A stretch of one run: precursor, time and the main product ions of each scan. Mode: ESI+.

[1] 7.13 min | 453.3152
89.0647 : 2, 133.0919 : 2, 207.0661 : 1, 233.0809 : 1, 240.1263 : 1, 251.0922 : 2, 277.1100 : 2, 371.2324 : 1, 428.2910 : 1, 450.3070 : 20, 450.8091 : 16, 451.3104 : 6, 451.8132 : 1, 453.3150 : 100

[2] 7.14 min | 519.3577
89.0640 : 1, 133.0926 : 2, 144.0846 : 1, 166.0988 : 1, 177.1200 : 1, 251.0939 : 1, 277.1078 : 1, 289.1761 : 1, 494.3411 : 1, 516.3476 : 7, 516.8502 : 5, 517.3951 : 41, 519.3580 : 100

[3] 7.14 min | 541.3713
89.0632 : 1, 133.0915 : 2, 144.0837 : 1, 177.1208 : 1, 241.2280 : 1, 538.3638 : 7, 538.8661 : 4, 539.2922 : 1, 539.3622 : 2, 539.6747 : 1, 539.8701 : 1, 541.3715 : 100

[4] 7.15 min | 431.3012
89.0639 : 2, 163.0345 : 1, 207.0636 : 2, 233.0813 : 2, 251.0933 : 4, 277.1090 : 3, 406.2760 : 2, 406.7833 : 2, 428.2926 : 18, 428.7943 : 17, 429.3391 : 100, 429.7987 : 1, 431.3014 : 41

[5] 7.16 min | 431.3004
89.0636 : 2, 133.0929 : 1, 163.0388 : 2, 207.0648 : 3, 233.0798 : 2, 251.0913 : 5, 277.1100 : 3, 406.2782 : 4, 406.7799 : 2, 428.2912 : 22, 428.7935 : 23, 429.3383 : 100, 429.7937 : 2, 431.3002 : 49

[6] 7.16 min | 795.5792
793.5640 : 3, 795.5796 : 100

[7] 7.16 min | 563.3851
89.0644 : 1, 133.0924 : 1, 144.0829 : 1, 166.0976 : 1, 177.1197 : 1, 221.1484 : 1, 251.0940 : 1, 375.2178 : 1, 505.3227 : 1, 560.3767 : 7, 560.8774 : 5, 561.4216 : 30, 563.3851 : 100

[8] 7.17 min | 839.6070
837.5912 : 1, 839.6077 : 100

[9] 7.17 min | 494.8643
89.0638 : 100, 98.9882 : 33, 133.0913 : 74, 144.0840 : 49, 155.0179 : 79, 177.1215 : 62, 233.0798 : 37, 251.0920 : 43, 277.1086 : 59, 333.2060 : 33, 472.3199 : 33, 472.8267 : 33, 492.3206 : 36, 493.3306 : 33

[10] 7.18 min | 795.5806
793.5633 : 1, 795.5806 : 100

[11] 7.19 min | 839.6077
837.5926 : 1, 839.6087 : 100

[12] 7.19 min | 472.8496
85.1048 : 34, 89.0633 : 83, 133.0916 : 100, 177.1225 : 34, 233.0843 : 39, 251.0926 : 44, 277.1082 : 55, 289.1774 : 26, 321.1359 : 25, 450.3075 : 50, 450.8060 : 27, 470.3102 : 25, 471.3180 : 41, 471.3466 : 56

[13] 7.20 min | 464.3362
89.0638 : 84, 133.0911 : 100, 177.1209 : 47, 207.0643 : 96, 233.0792 : 45, 251.0926 : 93, 277.1094 : 100, 289.1747 : 33, 375.2141 : 32, 415.2026 : 70, 433.2127 : 92, 434.2166 : 33, 439.2830 : 97, 439.7875 : 64

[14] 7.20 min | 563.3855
89.0658 : 1, 133.0915 : 2, 144.0852 : 1, 166.0963 : 1, 177.1210 : 1, 221.1525 : 1, 277.1119 : 1, 333.2022 : 1, 505.3334 : 1, 560.3775 : 6, 560.8780 : 5, 561.4235 : 38, 561.8754 : 1, 563.3861 : 100

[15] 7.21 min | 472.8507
89.0638 : 73, 102.0724 : 32, 133.0917 : 100, 144.0844 : 32, 177.1210 : 76, 207.0629 : 54, 240.1248 : 32, 251.0909 : 78, 277.1052 : 55, 318.2222 : 40, 333.2016 : 39, 450.3080 : 85, 450.8012 : 32, 471.3055 : 31

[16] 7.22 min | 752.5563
749.5373 : 2, 752.5567 : 100

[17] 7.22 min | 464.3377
85.1048 : 37, 89.0644 : 84, 133.0927 : 96, 177.1197 : 39, 181.0481 : 34, 207.0650 : 56, 233.0790 : 54, 251.0920 : 100, 277.1066 : 52, 289.1753 : 33, 333.2007 : 43, 415.2015 : 81, 433.2120 : 78, 439.2818 : 100

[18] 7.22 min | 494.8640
89.0637 : 100, 133.0927 : 87, 144.0833 : 38, 155.0205 : 49, 166.0979 : 41, 177.1220 : 67, 207.0623 : 31, 251.0925 : 51, 277.1097 : 48, 333.2069 : 28, 472.3227 : 43, 472.8217 : 30, 492.3195 : 40, 492.8238 : 37

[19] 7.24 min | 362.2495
161.0716 : 6, 163.0353 : 5, 181.0479 : 5, 183.0869 : 4, 189.0529 : 4, 207.0638 : 15, 225.0750 : 4, 233.0795 : 14, 251.0928 : 23, 277.1106 : 15, 321.1402 : 5, 340.2363 : 12, 340.7375 : 4, 362.2494 : 100

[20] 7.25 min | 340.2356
105.0378 : 8, 161.0746 : 9, 163.0373 : 10, 163.0839 : 11, 181.0468 : 10, 183.0877 : 11, 189.0521 : 9, 207.0638 : 23, 233.0814 : 18, 251.0918 : 30, 277.1107 : 19, 318.2220 : 14, 321.1364 : 9, 340.2354 : 100

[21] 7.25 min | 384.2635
163.0344 : 3, 174.0815 : 4, 196.0947 : 3, 207.0632 : 9, 225.0763 : 3, 233.0801 : 10, 251.0923 : 17, 277.1089 : 11, 303.1269 : 4, 321.1400 : 6, 362.2493 : 10, 362.7514 : 6, 365.1641 : 4, 384.2637 : 100

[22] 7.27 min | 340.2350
105.0380 : 15, 163.0360 : 10, 163.0823 : 10, 181.0480 : 8, 183.0873 : 8, 189.0517 : 7, 205.1017 : 6, 207.0632 : 16, 233.0790 : 16, 251.0915 : 20, 277.1081 : 18, 318.2238 : 15, 321.1372 : 7, 340.2356 : 100

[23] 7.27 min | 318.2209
145.0236 : 10, 149.0676 : 12, 150.0703 : 10, 161.0736 : 16, 163.0356 : 13, 181.0481 : 7, 205.1022 : 11, 207.0636 : 31, 227.1162 : 9, 233.0812 : 24, 251.0919 : 36, 277.1095 : 27, 296.2075 : 11, 318.2214 : 100

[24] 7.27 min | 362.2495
161.0736 : 8, 163.0355 : 6, 183.0858 : 5, 189.0521 : 5, 205.0986 : 5, 207.0653 : 15, 233.0813 : 13, 249.1294 : 6, 251.0930 : 23, 277.1080 : 16, 321.1400 : 8, 340.2357 : 14, 340.7401 : 6, 362.2499 : 100

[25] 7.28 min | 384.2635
161.0729 : 4, 163.0349 : 6, 181.0459 : 4, 207.0631 : 8, 225.0764 : 4, 227.1172 : 5, 233.0806 : 10, 249.1303 : 3, 251.0932 : 15, 277.1072 : 17, 321.1357 : 7, 362.2501 : 9, 362.7503 : 6, 384.2631 : 100

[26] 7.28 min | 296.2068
145.0241 : 12, 161.0719 : 29, 163.0359 : 30, 181.0478 : 20, 183.0877 : 30, 189.0536 : 17, 205.1015 : 20, 207.0631 : 53, 225.0771 : 13, 233.0800 : 37, 251.0933 : 63, 274.1952 : 14, 277.1101 : 34, 296.2079 : 100

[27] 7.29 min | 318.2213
149.0672 : 13, 150.0706 : 10, 161.0730 : 11, 163.0344 : 17, 181.0475 : 11, 183.0874 : 12, 205.1003 : 15, 207.0643 : 37, 227.1164 : 8, 233.0804 : 22, 251.0924 : 36, 277.1086 : 28, 296.2086 : 16, 318.2216 : 100

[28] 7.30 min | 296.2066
145.0234 : 16, 161.0726 : 23, 163.0357 : 27, 181.0482 : 22, 183.0871 : 29, 189.0527 : 16, 205.1015 : 25, 207.0646 : 50, 225.0763 : 15, 233.0822 : 30, 251.0921 : 57, 274.1903 : 13, 277.1096 : 44, 296.2067 : 100

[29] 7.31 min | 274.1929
119.0058 : 18, 139.0599 : 28, 145.0230 : 19, 148.0630 : 14, 161.0727 : 66, 163.0354 : 55, 181.0474 : 39, 183.0860 : 48, 189.0534 : 33, 207.0646 : 100, 225.0743 : 21, 233.0809 : 46, 251.0938 : 74, 274.1938 : 80

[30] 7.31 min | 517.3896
89.0639 : 4, 133.0921 : 4, 144.0830 : 2, 177.1217 : 2, 251.0905 : 1, 277.1104 : 1, 289.1748 : 1, 333.2017 : 1, 494.3356 : 1, 514.3360 : 1, 514.8381 : 1, 515.3411 : 1, 515.3805 : 2, 517.3953 : 100

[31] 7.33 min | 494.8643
89.0640 : 72, 131.0761 : 19, 133.0921 : 100, 177.1214 : 55, 233.0815 : 27, 251.0933 : 36, 277.1098 : 26, 289.1756 : 16, 321.1408 : 16, 333.2034 : 37, 419.2462 : 16, 472.3261 : 29, 492.3212 : 23, 493.3450 : 31

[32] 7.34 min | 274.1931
126.0496 : 19, 139.0559 : 25, 145.0233 : 15, 148.0643 : 27, 161.0730 : 76, 163.0357 : 65, 181.0472 : 52, 183.0861 : 46, 189.0527 : 19, 207.0632 : 92, 225.0773 : 17, 233.0799 : 51, 251.0917 : 75, 274.1932 : 100

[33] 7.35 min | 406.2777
89.0636 : 4, 181.0480 : 3, 183.0860 : 3, 207.0632 : 9, 233.0795 : 7, 251.0915 : 15, 277.1091 : 9, 303.1291 : 3, 321.1349 : 5, 362.2509 : 3, 365.1676 : 4, 384.2628 : 12, 384.7669 : 5, 406.2778 : 100

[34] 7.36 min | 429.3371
89.0632 : 1, 133.0915 : 1, 183.0865 : 1, 189.0518 : 1, 207.0637 : 2, 218.1092 : 1, 233.0812 : 2, 251.0925 : 3, 274.1937 : 1, 277.1078 : 3, 321.1398 : 1, 406.2772 : 2, 406.7825 : 1, 429.3384 : 100

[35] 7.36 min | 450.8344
89.0641 : 82, 133.0912 : 74, 144.0842 : 38, 177.1210 : 56, 181.0479 : 33, 207.0625 : 40, 233.0808 : 67, 251.0893 : 84, 277.1086 : 100, 296.2095 : 31, 321.1400 : 54, 377.2311 : 31, 428.2893 : 92, 428.7891 : 32

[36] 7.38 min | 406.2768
161.0727 : 4, 163.0351 : 4, 181.0475 : 4, 183.0863 : 3, 189.0540 : 3, 207.0610 : 7, 233.0812 : 9, 251.0908 : 15, 277.1091 : 11, 321.1357 : 5, 365.1644 : 4, 384.2628 : 9, 384.7653 : 6, 406.2774 : 100

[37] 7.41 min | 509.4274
85.1049 : 28, 89.0635 : 99, 133.0916 : 100, 177.1204 : 47, 251.0902 : 23, 296.2070 : 40, 333.2038 : 18, 441.1758 : 20, 460.3193 : 15, 475.3262 : 21, 475.8318 : 15, 483.3104 : 20, 483.8149 : 20, 507.3300 : 20

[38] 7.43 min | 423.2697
134.9904 : 12, 153.0018 : 44, 154.0058 : 2, 162.9867 : 31, 163.9899 : 1, 171.0131 : 1, 180.9979 : 100, 182.0011 : 5, 183.0030 : 1, 199.0092 : 14, 237.0632 : 3, 255.0730 : 1, 274.1914 : 1, 311.1390 : 1

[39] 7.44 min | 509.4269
85.1055 : 20, 89.0636 : 90, 133.0918 : 89, 177.1192 : 35, 251.0932 : 18, 274.1908 : 21, 296.2073 : 100, 296.7086 : 16, 341.1180 : 16, 367.0997 : 31, 385.1124 : 19, 441.1743 : 58, 475.3308 : 34, 507.3311 : 73

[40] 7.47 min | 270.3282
145.9997 : 12, 154.9485 : 14, 163.0353 : 12, 174.9547 : 14, 192.9665 : 43, 207.0651 : 15, 210.9772 : 73, 226.9733 : 18, 228.9890 : 100, 239.0467 : 14, 247.0012 : 13, 257.0580 : 28, 267.0420 : 13, 270.3286 : 44

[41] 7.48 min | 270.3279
163.0352 : 13, 174.9539 : 28, 192.9657 : 43, 207.0631 : 13, 208.9630 : 16, 210.9776 : 63, 226.9738 : 24, 228.9888 : 100, 239.0466 : 27, 251.0926 : 15, 254.9698 : 17, 257.0582 : 33, 267.0437 : 17, 270.3275 : 90

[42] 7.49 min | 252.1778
119.0053 : 20, 126.0492 : 21, 139.0576 : 42, 145.0241 : 32, 148.0641 : 18, 161.0724 : 74, 163.0364 : 94, 181.0464 : 55, 189.0523 : 26, 207.0623 : 100, 210.9768 : 22, 225.0753 : 21, 228.9867 : 39, 233.0807 : 44

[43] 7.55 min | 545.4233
337.1186 : 1, 487.3796 : 1, 503.3463 : 1, 543.4063 : 2, 545.4242 : 100

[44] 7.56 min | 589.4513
531.4099 : 1, 547.3746 : 1, 587.4379 : 2, 589.4514 : 100

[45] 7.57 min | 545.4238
337.1202 : 2, 487.3779 : 1, 503.3432 : 1, 543.4094 : 2, 545.4239 : 100

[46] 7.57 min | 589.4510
409.3633 : 1, 531.4086 : 1, 547.3754 : 1, 587.4390 : 3, 589.4517 : 100

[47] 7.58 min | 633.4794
591.4023 : 1, 630.2623 : 1, 631.4620 : 2, 633.4802 : 100

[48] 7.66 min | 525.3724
71.0892 : 1, 89.0639 : 7, 133.0913 : 12, 177.1200 : 4, 178.1242 : 1, 183.2193 : 2, 283.1856 : 1, 327.2141 : 3, 509.4266 : 2, 522.3633 : 2, 522.8618 : 2, 523.3511 : 3, 523.8590 : 1, 525.3723 : 100

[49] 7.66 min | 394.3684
89.0643 : 100, 107.0757 : 24, 133.0912 : 79, 151.1024 : 63, 195.1315 : 61, 303.1997 : 58, 391.7737 : 50

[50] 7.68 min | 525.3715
85.1037 : 3, 89.0630 : 12, 133.0909 : 18, 141.1690 : 1, 177.1204 : 10, 183.2210 : 2, 203.1156 : 2, 327.2080 : 6, 509.4247 : 2, 510.4295 : 1, 522.3661 : 4, 522.8657 : 2, 523.3517 : 4, 525.3704 : 100

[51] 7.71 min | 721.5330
719.5084 : 1, 721.5345 : 100

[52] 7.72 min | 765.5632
337.1187 : 1, 765.5626 : 100

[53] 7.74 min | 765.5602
337.1186 : 1, 762.5287 : 1, 763.5159 : 1, 765.5615 : 100

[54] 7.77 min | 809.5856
184.0795 : 3, 337.1209 : 2, 355.3005 : 1, 677.4988 : 1, 700.4090 : 1, 805.5895 : 1, 806.5655 : 1, 807.5007 : 1, 807.5526 : 1, 809.5891 : 100

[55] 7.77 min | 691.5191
337.1214 : 3, 355.2910 : 1, 365.1522 : 2, 649.4489 : 2, 688.4916 : 2, 689.4609 : 6, 689.9466 : 3, 691.5199 : 100

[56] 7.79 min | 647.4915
337.0258 : 2, 337.1173 : 82, 338.1214 : 10, 644.4417 : 2, 645.2903 : 1, 645.4242 : 7, 645.4715 : 5, 645.9244 : 2, 647.4915 : 100

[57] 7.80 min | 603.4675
305.1610 : 1, 338.1164 : 1, 365.1479 : 3, 367.1601 : 1, 505.3655 : 2, 570.3796 : 1, 600.3827 : 2, 600.4288 : 2, 601.3913 : 3, 601.4428 : 6, 601.8789 : 1, 603.4653 : 100

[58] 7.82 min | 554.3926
133.0911 : 1, 175.1436 : 1, 551.3721 : 3, 554.3933 : 100

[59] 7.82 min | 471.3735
251.0549 : 64, 261.1217 : 15, 307.1222 : 50, 363.1859 : 39, 383.3412 : 36, 426.3543 : 16, 453.3502 : 100, 454.3556 : 44, 469.3010 : 19, 469.3585 : 30

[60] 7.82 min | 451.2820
205.1660 : 11, 215.1483 : 6, 229.1671 : 9, 233.1635 : 11, 395.2254 : 5, 435.3404 : 9, 448.3279 : 8, 449.3498 : 5, 451.2809 : 100

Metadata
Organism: Homo sapiens
Acquired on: impact
This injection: method: C18 RP-UHPLC, positive mode, Bruker Maxis Impact; material: Stool
Title: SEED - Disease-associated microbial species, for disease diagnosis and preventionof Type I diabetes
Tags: SEED Grants, GNPS, Metabolomics, Type 1 Diabetes
Repository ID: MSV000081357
